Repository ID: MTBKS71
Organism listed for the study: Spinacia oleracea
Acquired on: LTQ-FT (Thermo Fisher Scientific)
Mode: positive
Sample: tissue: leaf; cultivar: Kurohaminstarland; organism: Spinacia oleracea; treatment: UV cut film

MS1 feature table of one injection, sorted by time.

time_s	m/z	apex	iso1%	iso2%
1227	1171.340	8.9e4	59	24
1227	893.090	3.2e4	-	-
1229	874.122	3.2e4	-	-
1230	697.293	4.9e4	20	-
1230	625.360	3.5e4	-	-
1230	874.374	3.2e4	-	-
1232	773.216	2.5e5	33	-
1232	235.181	1.3e5	-	-
1232	696.309	3.7e4	37	-
1238	593.246	1.1e5	24	4
1238	431.192	1.1e5	17	-
1238	610.273	6.5e4	26	-
1238	589.194	4.9e4	37	-
1240	803.224	8.7e6	29	7
1240	267.748	2.6e5	-	-
1240	401.612	2.2e5	41	-
1240	401.620	1.2e5	-	-
1240	671.184	8.5e4	26	-
1240	1396.473	3.3e4	-	-
1244	657.167	6.4e5	27	6
1248	607.204	1.0e5	32	-
1252	643.370	1.9e5	32	-
1256	1009.284	5.1e5	45	15
1256	1047.469	6.7e4	8	-
1258	569.322	1.2e5	49	-
1258	1047.406	3.9e4	-	-
1258	982.127	3.5e4	-	-
1262	607.204	1.5e5	30	5
1262	445.135	4.1e4	21	-
1264	751.246	2.0e5	33	-
1264	511.327	3.4e4	-	-
1266	651.251	1.2e5	22	-
1266	633.240	9.9e4	37	-
1266	668.278	3.9e4	34	-
1268	467.159	8.8e4	20	-
1274	769.278	3.2e4	27	-
1276	681.261	4.8e5	31	7
1276	519.208	1.7e5	22	3
1276	235.181	1.2e5	17	-
1278	698.288	1.4e5	30	-
1278	1297.574	3.3e4	-	-
1282	935.247	2.1e5	43	12
1282	493.192	3.2e4	-	-
1284	1009.285	4.9e4	49	-
1291	965.259	1.9e5	46	15
1291	666.262	5.2e4	28	-
1291	631.225	4.9e4	36	-
1291	425.093	4.9e4	20	-
1295	633.240	7.6e4	31	-
1299	935.247	4.1e5	43	13
1299	451.218	2.0e5	20	-
1299	468.245	8.3e4	20	-
1299	289.165	7.0e4	17	-
1301	649.235	5.1e4	28	-
1303	1201.386	4.1e4	54	-
1305	540.613	3.3e4	-	-
1309	840.258	5.5e4	33	-
1315	965.256	1.6e6	38	11
1315	482.627	9.0e4	32	-
1319	671.182	2.4e6	28	5
1319	837.248	1.6e5	38	9
1319	235.181	1.4e5	22	-
1320	969.429	2.2e5	23	-
1320	969.180	1.6e5	81	-
1320	969.931	1.2e5	-	-
1320	671.164	9.0e4	30	-
1320	335.591	8.2e4	-	-
1320	968.929	7.4e4	-	-
1322	295.093	5.6e4	17	-
1322	1297.466	3.2e4	-	-
1324	649.235	8.2e5	29	5
1324	666.262	1.6e5	27	7
1324	958.678	1.2e5	62	-
1324	958.428	9.5e4	99	-
1324	473.203	4.9e4	20	-
1324	958.177	4.0e4	-	-
1324	1029.100	3.2e4	-	-
1328	937.168	9.1e4	70	-
1328	936.917	8.3e4	105	-
1328	936.667	4.9e4	-	-
1330	1118.727	5.4e4	-	-
1332	926.166	2.2e5	79	-
1332	926.417	2.0e5	59	-
1332	925.915	8.4e4	-	-
1332	540.613	3.6e4	-	-
1334	949.262	2.5e5	48	15
1334	235.181	1.3e5	-	-
1338	1215.402	7.7e4	61	-
1339	681.262	1.0e5	31	-
1339	1119.730	3.5e4	-	-
1339	519.208	3.5e4	-	-
1339	698.288	3.2e4	-	-
1341	481.316	9.6e5	26	3
1341	445.295	3.3e5	30	3
1341	979.273	3.1e5	46	14
1341	463.306	2.5e5	30	-
1341	961.628	2.4e5	57	-
1341	943.616	5.1e4	-	-
1341	427.285	5.0e4	30	-
1341	1009.285	4.3e4	49	-
